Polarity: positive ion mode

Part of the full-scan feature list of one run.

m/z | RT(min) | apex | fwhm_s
614.976 | 0.33 | 1.6e4 | 1
682.965 | 0.33 | 1.2e4 | 1
599.006 | 0.33 | 1.0e4 | 1
411.013 | 0.33 | 9.2e3 | 1
698.936 | 0.33 | 8.7e3 | 1
456.845 | 0.33 | 8.1e3 | 1
628.863 | 0.33 | 7.3e3 | 1
560.874 | 0.33 | 7.2e3 | 2
712.820 | 0.33 | 7.1e3 | 1
189.156 | 0.33 | 6.5e3 | 2
420.970 | 0.33 | 6.4e3 | 1
631.118 | 0.33 | 5.9e3 | 1
360.996 | 0.33 | 5.7e3 | 2
372.878 | 0.33 | 5.3e3 | 1
426.988 | 0.33 | 5.0e3 | 1
188.173 | 0.33 | 4.7e3 | 2
546.825 | 0.33 | 3.1e4 | 1
614.811 | 0.33 | 3.0e4 | 1
750.787 | 0.33 | 3.0e4 | 1
682.800 | 0.33 | 2.9e4 | 1
106.948 | 0.33 | 2.7e4 | 1
326.886 | 0.33 | 2.6e4 | 1
818.774 | 0.33 | 2.5e4 | 1
371.031 | 0.33 | 2.5e4 | 1
566.889 | 0.33 | 2.3e4 | 1
854.816 | 0.33 | 2.0e4 | 1
206.883 | 0.33 | 2.0e4 | 1
310.911 | 0.33 | 1.8e4 | 2
702.868 | 0.33 | 1.7e4 | 1
634.876 | 0.33 | 1.6e4 | 1
355.055 | 0.33 | 1.5e4 | 2
494.809 | 0.33 | 1.5e4 | 1
954.751 | 0.33 | 1.4e4 | 1
90.974 | 0.33 | 1.3e4 | 2
351.988 | 0.33 | 1.3e4 | 1
574.994 | 0.33 | 1.2e4 | 1
124.920 | 0.33 | 1.2e4 | 1
396.874 | 0.33 | 1.2e4 | 1
922.805 | 0.33 | 1.0e4 | 1
578.939 | 0.33 | 1.0e4 | 1
555.954 | 0.33 | 8.6e3 | 1
336.013 | 0.33 | 8.2e3 | 2
463.871 | 0.33 | 8.1e3 | 2
507.006 | 0.33 | 7.7e3 | 1
412.847 | 0.33 | 7.5e3 | 1
616.810 | 0.33 | 6.8e3 | 1
367.962 | 0.33 | 6.5e3 | 1
736.817 | 0.33 | 6.5e3 | 1
294.938 | 0.33 | 5.4e3 | 1
395.883 | 0.33 | 4.8e3 | 1
439.018 | 0.33 | 4.8e3 | 1
642.985 | 0.33 | 4.4e3 | 2
646.923 | 0.33 | 4.4e3 | 1
197.099 | 0.34 | 1.5e4 | 2
387.004 | 0.34 | 1.4e4 | 1
179.087 | 0.34 | 1.1e4 | 2
177.022 | 0.34 | 1.4e4 | 1
192.995 | 0.34 | 1.4e4 | 1
150.012 | 0.34 | 1.3e4 | 1
213.072 | 0.34 | 1.0e4 | 2
321.931 | 0.34 | 5.7e3 | 3
221.017 | 0.35 | 2.4e4 | 1
164.925 | 0.35 | 1.2e4 | 3
180.900 | 0.35 | 1.1e4 | 2
196.876 | 0.35 | 5.6e3 | 2
157.105 | 0.35 | 5.3e3 | 1
305.959 | 0.35 | 4.3e3 | 3
169.983 | 0.35 | 2.7e4 | 1
169.056 | 0.35 | 1.4e4 | 1
432.221 | 0.35 | 1.4e4 | 1
151.044 | 0.35 | 1.2e4 | 1
152.029 | 0.35 | 1.2e4 | 2
353.052 | 0.35 | 9.5e3 | 1
155.039 | 0.35 | 6.4e3 | 1
311.005 | 0.35 | 6.4e3 | 1
443.090 | 0.35 | 5.9e3 | 1
320.972 | 0.35 | 5.2e3 | 2
195.000 | 0.35 | 5.2e3 | 3
137.066 | 0.35 | 4.4e3 | 3
283.017 | 0.36 | 2.1e4 | 2
84.042 | 0.36 | 1.8e4 | 2
291.129 | 0.36 | 1.4e4 | 1
332.988 | 0.36 | 1.2e4 | 4
192.021 | 0.36 | 1.1e4 | 2
315.150 | 0.36 | 1.0e4 | 1
511.093 | 0.36 | 8.2e3 | 2
304.999 | 0.36 | 8.0e3 | 2
400.047 | 0.36 | 7.4e3 | 2
221.184 | 0.36 | 7.0e3 | 2
159.074 | 0.36 | 6.3e3 | 1
326.011 | 0.36 | 6.2e3 | 2
274.989 | 0.36 | 5.3e3 | 2
333.175 | 0.36 | 4.9e3 | 3
289.942 | 0.36 | 4.9e3 | 1
298.990 | 0.36 | 4.6e3 | 3
381.078 | 0.36 | 3.0e4 | 2
489.117 | 0.36 | 1.2e4 | 2
253.007 | 0.36 | 1.2e4 | 3
366.105 | 0.36 | 9.1e3 | 2
382.074 | 0.36 | 6.7e3 | 3
102.052 | 0.36 | 6.6e3 | 1
430.229 | 0.36 | 4.7e3 | 2
114.063 | 0.37 | 1.5e4 | 2
257.000 | 0.37 | 1.4e4 | 2
235.018 | 0.37 | 9.8e3 | 2
284.078 | 0.37 | 5.6e3 | 2
97.025 | 0.37 | 4.0e3 | 2
287.242 | 0.37 | 3.2e4 | 1
241.029 | 0.37 | 2.3e4 | 3
136.046 | 0.37 | 8.7e3 | 1
292.103 | 0.37 | 5.5e3 | 2
487.031 | 0.37 | 4.9e3 | 2
154.055 | 0.37 | 4.3e3 | 2
129.064 | 0.37 | 4.1e3 | 1
449.076 | 0.38 | 2.8e4 | 2
465.048 | 0.38 | 1.3e4 | 2
527.156 | 0.38 | 1.1e4 | 2
332.094 | 0.38 | 1.1e4 | 2
298.053 | 0.38 | 7.0e3 | 2
369.248 | 0.38 | 5.6e3 | 2
281.017 | 0.38 | 5.6e3 | 3
689.212 | 0.38 | 1.6e4 | 2
247.202 | 0.38 | 1.3e4 | 1
382.205 | 0.38 | 1.2e4 | 2
345.212 | 0.38 | 8.5e3 | 2
274.090 | 0.38 | 8.1e3 | 2
276.116 | 0.38 | 5.5e3 | 1
705.186 | 0.38 | 4.8e3 | 2
517.262 | 0.39 | 2.7e4 | 2
309.175 | 0.39 | 2.4e4 | 1
461.273 | 0.39 | 1.8e4 | 2
170.072 | 0.39 | 1.5e4 | 1
259.134 | 0.39 | 1.4e4 | 2
361.222 | 0.39 | 1.3e4 | 2
188.126 | 0.39 | 1.0e4 | 1
346.039 | 0.39 | 1.0e4 | 2
363.188 | 0.39 | 9.3e3 | 1
166.081 | 0.39 | 9.2e3 | 2
182.055 | 0.39 | 7.2e3 | 3
383.203 | 0.39 | 6.2e3 | 2
318.212 | 0.39 | 5.9e3 | 2
539.241 | 0.39 | 5.3e3 | 2
314.083 | 0.39 | 5.0e3 | 2
430.235 | 0.39 | 4.9e3 | 2
398.178 | 0.39 | 4.8e3 | 2
272.169 | 0.39 | 4.4e3 | 2
362.012 | 0.39 | 4.4e3 | 2
163.587 | 0.39 | 4.1e3 | 2
348.069 | 0.40 | 1.5e4 | 2
112.048 | 0.40 | 1.1e4 | 2
125.068 | 0.40 | 1.1e4 | 2
277.100 | 0.40 | 1.1e4 | 2
246.090 | 0.40 | 7.6e3 | 3
324.054 | 0.40 | 6.7e3 | 2
174.146 | 0.40 | 6.2e3 | 2
136.059 | 0.40 | 5.8e3 | 1
139.048 | 0.40 | 6.1e3 | 2
186.111 | 0.40 | 5.0e3 | 3
204.380 | 0.41 | 9.8e3 | 1
161.977 | 0.41 | 7.2e3 | 8
316.994 | 0.41 | 6.9e3 | 7
176.120 | 0.41 | 6.1e3 | 6
131.927 | 0.42 | 6.4e3 | 9
193.928 | 0.42 | 6.7e3 | 9
172.953 | 0.42 | 6.6e3 | 5
136.929 | 0.43 | 2.1e4 | 9
265.020 | 0.43 | 1.9e4 | 7
130.524 | 0.43 | 6.4e3 | 8
229.149 | 0.43 | 5.5e3 | 2
169.033 | 0.43 | 4.7e3 | 4
236.070 | 0.43 | 2.3e4 | 14
185.112 | 0.43 | 4.7e3 | 5
218.148 | 0.44 | 8.9e3 | 8
279.092 | 0.44 | 6.5e3 | 3
139.529 | 0.44 | 5.2e3 | 8
195.965 | 0.46 | 1.5e4 | 10
218.980 | 0.46 | 9.7e3 | 3
215.089 | 0.48 | 5.9e3 | 5
139.985 | 0.48 | 4.2e3 | 5
160.985 | 0.50 | 6.3e3 | 5
151.034 | 0.50 | 4.5e3 | 7
110.006 | 0.51 | 2.4e4 | 7
112.004 | 0.51 | 4.4e3 | 7
112.975 | 0.51 | 4.3e3 | 7
159.024 | 0.51 | 6.8e3 | 4
118.119 | 0.51 | 5.9e3 | 1
139.015 | 0.51 | 4.8e3 | 5
160.131 | 0.52 | 8.6e3 | 3
159.966 | 0.52 | 7.6e3 | 5
88.951 | 0.52 | 3.0e4 | 2
140.998 | 0.52 | 2.2e4 | 7
198.939 | 0.52 | 1.9e4 | 2
77.037 | 0.52 | 1.8e4 | 2
273.952 | 0.52 | 1.6e4 | 1
231.906 | 0.52 | 1.1e4 | 1
100.109 | 0.52 | 1.1e4 | 2
202.037 | 0.53 | 1.2e4 | 3
125.069 | 0.53 | 9.2e3 | 2
151.036 | 0.53 | 4.8e3 | 2
182.984 | 0.53 | 4.1e3 | 7
258.944 | 0.53 | 6.4e3 | 1
186.113 | 0.54 | 1.1e4 | 1
515.140 | 0.54 | 6.7e3 | 2
192.159 | 0.54 | 2.3e4 | 2
112.050 | 0.54 | 1.9e4 | 2
259.137 | 0.54 | 1.6e4 | 1
139.050 | 0.54 | 1.5e4 | 1
113.034 | 0.54 | 1.5e4 | 1
348.070 | 0.54 | 1.0e4 | 2
324.059 | 0.54 | 8.7e3 | 2
517.260 | 0.54 | 7.6e3 | 2
346.038 | 0.54 | 5.4e3 | 2
362.007 | 0.54 | 4.0e3 | 3
248.065 | 0.55 | 1.0e4 | 2
184.073 | 0.55 | 6.8e3 | 4
191.982 | 0.55 | 6.0e3 | 3
174.148 | 0.55 | 4.7e3 | 2
152.003 | 0.55 | 2.9e4 | 2
170.012 | 0.55 | 2.9e4 | 3
201.007 | 0.55 | 2.6e4 | 2
110.975 | 0.55 | 2.4e4 | 2
226.961 | 0.55 | 2.0e4 | 2
136.024 | 0.55 | 1.8e4 | 2
309.049 | 0.55 | 1.5e4 | 2
297.015 | 0.55 | 1.4e4 | 2
119.018 | 0.55 | 1.3e4 | 2
154.034 | 0.55 | 9.2e3 | 2
173.012 | 0.55 | 6.9e3 | 1
206.034 | 0.55 | 6.8e3 | 1
315.023 | 0.55 | 5.5e3 | 2
424.993 | 0.55 | 5.2e3 | 2
353.013 | 0.55 | 4.7e3 | 2
211.037 | 0.55 | 4.4e3 | 2
180.543 | 0.55 | 4.2e3 | 3
244.968 | 0.55 | 4.1e3 | 3
113.964 | 0.56 | 3.3e4 | 186
188.024 | 0.56 | 3.2e4 | 3
346.997 | 0.56 | 2.4e4 | 3
393.002 | 0.56 | 8.0e3 | 3
183.006 | 0.56 | 7.0e3 | 2
316.987 | 0.56 | 6.1e3 | 3
204.382 | 0.56 | 5.6e3 | 2
365.005 | 0.56 | 5.2e3 | 2
377.024 | 0.56 | 5.0e3 | 2
459.009 | 0.56 | 4.9e3 | 3
230.001 | 0.56 | 4.5e3 | 2
146.998 | 0.56 | 4.2e3 | 2
145.048 | 0.56 | 9.8e3 | 2
158.504 | 0.56 | 7.7e3 | 3
167.509 | 0.56 | 7.4e3 | 3
354.936 | 0.56 | 4.0e3 | 3
302.969 | 0.57 | 1.2e4 | 3
461.269 | 0.57 | 6.5e3 | 2
360.223 | 0.57 | 4.8e3 | 3
96.044 | 0.57 | 4.4e3 | 2
234.012 | 0.58 | 8.1e3 | 2
135.028 | 0.58 | 4.1e3 | 2
258.943 | 0.59 | 8.6e3 | 5
193.003 | 0.59 | 1.1e4 | 5
119.035 | 0.60 | 2.8e4 | 2
137.320 | 0.60 | 1.4e4 | 2
237.989 | 0.60 | 1.3e4 | 4
205.020 | 0.60 | 9.2e3 | 2
295.065 | 0.60 | 8.0e3 | 3
117.519 | 0.60 | 5.4e3 | 3
239.006 | 0.60 | 4.4e3 | 3
363.701 | 0.61 | 5.0e3 | 3
218.151 | 0.62 | 7.2e3 | 8
229.152 | 0.63 | 1.0e4 | 4
218.977 | 0.65 | 5.2e3 | 3
282.119 | 0.66 | 7.7e3 | 3
203.050 | 0.66 | 6.2e3 | 4
128.951 | 0.67 | 2.1e4 | 322
158.154 | 0.67 | 1.3e4 | 3
334.115 | 0.67 | 4.3e3 | 5
348.069 | 0.68 | 2.6e4 | 4
236.992 | 0.68 | 2.4e4 | 3
136.014 | 0.68 | 1.3e4 | 3
130.049 | 0.68 | 8.0e3 | 4
290.135 | 0.68 | 1.8e4 | 4
255.003 | 0.68 | 5.8e3 | 3
232.013 | 0.68 | 5.3e3 | 4
248.149 | 0.71 | 1.6e4 | 7
326.060 | 0.71 | 4.1e3 | 12
126.993 | 0.72 | 4.3e3 | 2
182.984 | 0.72 | 4.1e3 | 14
236.070 | 0.73 | 2.2e4 | 7
112.977 | 0.74 | 5.2e3 | 12
154.989 | 0.75 | 7.0e3 | 164
165.046 | 0.75 | 6.8e3 | 12
255.942 | 0.76 | 6.5e3 | 5
203.034 | 0.78 | 7.4e3 | 5
232.927 | 0.79 | 5.1e3 | 12
236.073 | 0.79 | 2.2e4 | 4
273.955 | 0.79 | 9.3e3 | 5
118.122 | 0.80 | 7.3e3 | 14
278.573 | 0.81 | 5.4e3 | 7
206.046 | 0.81 | 4.8e3 | 5
152.056 | 0.82 | 2.6e4 | 8
162.530 | 0.82 | 8.1e3 | 7
203.007 | 0.82 | 1.2e4 | 2
220.023 | 0.82 | 5.6e3 | 12
181.025 | 0.82 | 4.6e3 | 4
364.065 | 0.82 | 4.5e3 | 8
171.535 | 0.83 | 1.1e4 | 6
346.018 | 0.83 | 5.3e3 | 6
113.034 | 0.83 | 1.4e4 | 6
261.057 | 0.83 | 8.4e3 | 5
227.075 | 0.83 | 5.7e3 | 4
347.037 | 0.83 | 4.9e3 | 7
192.008 | 0.83 | 4.5e3 | 6
210.017 | 0.83 | 4.3e3 | 6
301.074 | 0.83 | 4.1e3 | 8
269.160 | 0.84 | 1.0e4 | 4
313.050 | 0.84 | 7.0e3 | 6
464.097 | 0.85 | 5.6e3 | 3
204.062 | 0.86 | 1.3e4 | 4
283.024 | 0.86 | 1.2e4 | 5
118.064 | 0.86 | 1.0e4 | 3
121.064 | 0.86 | 8.5e3 | 4
317.996 | 0.86 | 8.7e3 | 4
401.104 | 0.86 | 8.4e3 | 3
220.026 | 0.86 | 7.2e3 | 5
401.099 | 0.87 | 7.5e3 | 3
349.984 | 0.87 | 5.7e3 | 4
250.054 | 0.87 | 5.0e3 | 4
280.092 | 0.87 | 4.8e3 | 6
248.149 | 0.88 | 1.3e4 | 7
255.942 | 0.88 | 5.1e3 | 3
360.025 | 0.90 | 4.5e3 | 6
344.058 | 0.90 | 5.2e3 | 6
322.076 | 0.90 | 5.0e3 | 4
173.028 | 0.91 | 5.4e3 | 3
189.007 | 0.92 | 2.1e4 | 3
86.096 | 0.92 | 1.5e4 | 3
132.102 | 0.92 | 1.4e4 | 3
272.960 | 0.92 | 5.7e3 | 3
236.073 | 0.95 | 2.4e4 | 6
273.955 | 0.95 | 1.0e4 | 6
236.995 | 0.95 | 4.1e3 | 2
159.969 | 0.96 | 1.1e4 | 77
218.151 | 0.96 | 8.5e3 | 16
257.975 | 0.96 | 5.7e3 | 4
118.122 | 0.96 | 6.4e3 | 6
257.979 | 0.96 | 5.7e3 | 4
232.930 | 0.96 | 5.5e3 | 3
319.153 | 1.00 | 1.1e4 | 3
234.065 | 1.00 | 9.6e3 | 4
347.149 | 1.00 | 1.3e4 | 3
301.142 | 1.00 | 1.3e4 | 3
432.236 | 1.00 | 1.1e4 | 3
470.183 | 1.00 | 8.0e3 | 3
275.090 | 1.00 | 7.3e3 | 4
399.109 | 1.00 | 7.2e3 | 3
200.076 | 1.00 | 7.2e3 | 4
364.140 | 1.00 | 5.4e3 | 3
232.026 | 1.00 | 4.5e3 | 4
360.180 | 1.00 | 4.1e3 | 4
141.000 | 1.02 | 2.5e4 | 1
198.939 | 1.02 | 2.0e4 | 1
77.037 | 1.02 | 2.0e4 | 1
350.831 | 1.02 | 1.2e4 | 2
231.907 | 1.02 | 1.2e4 | 21
280.093 | 1.02 | 1.0e4 | 2
91.051 | 1.02 | 1.0e4 | 2
259.988 | 1.02 | 8.8e3 | 2
101.950 | 1.02 | 6.6e3 | 41
302.934 | 1.02 | 6.0e3 | 1
192.939 | 1.02 | 5.3e3 | 2
199.187 | 1.02 | 4.3e3 | 52
345.531 | 1.03 | 6.9e3 | 6
635.135 | 1.03 | 5.6e3 | 5
651.105 | 1.04 | 1.2e4 | 5
130.050 | 1.04 | 8.9e3 | 4
355.073 | 1.04 | 8.2e3 | 6
339.074 | 1.04 | 4.9e3 | 4
217.707 | 1.04 | 4.3e3 | 3
334.044 | 1.04 | 4.2e3 | 4
353.017 | 1.04 | 4.1e3 | 5
345.031 | 1.05 | 2.8e4 | 5
484.115 | 1.05 | 2.2e4 | 5
318.069 | 1.05 | 9.6e3 | 3
337.042 | 1.05 | 8.6e3 | 5
298.569 | 1.05 | 7.5e3 | 5
275.569 | 1.05 | 5.3e3 | 4
538.127 | 1.05 | 4.7e3 | 5
236.070 | 1.10 | 2.7e4 | 10
195.961 | 1.10 | 5.3e3 | 5
189.006 | 1.11 | 5.3e3 | 3
257.979 | 1.12 | 6.8e3 | 2
272.933 | 1.12 | 5.1e3 | 11
129.979 | 1.14 | 4.2e3 | 4
241.979 | 1.14 | 4.0e3 | 4
239.966 | 1.15 | 4.1e3 | 16
255.945 | 1.15 | 8.5e3 | 2
130.016 | 1.17 | 4.1e3 | 2
276.143 | 1.18 | 7.5e3 | 5
175.048 | 1.18 | 7.1e3 | 5
158.961 | 1.19 | 8.3e3 | 39
111.009 | 1.19 | 5.1e3 | 78
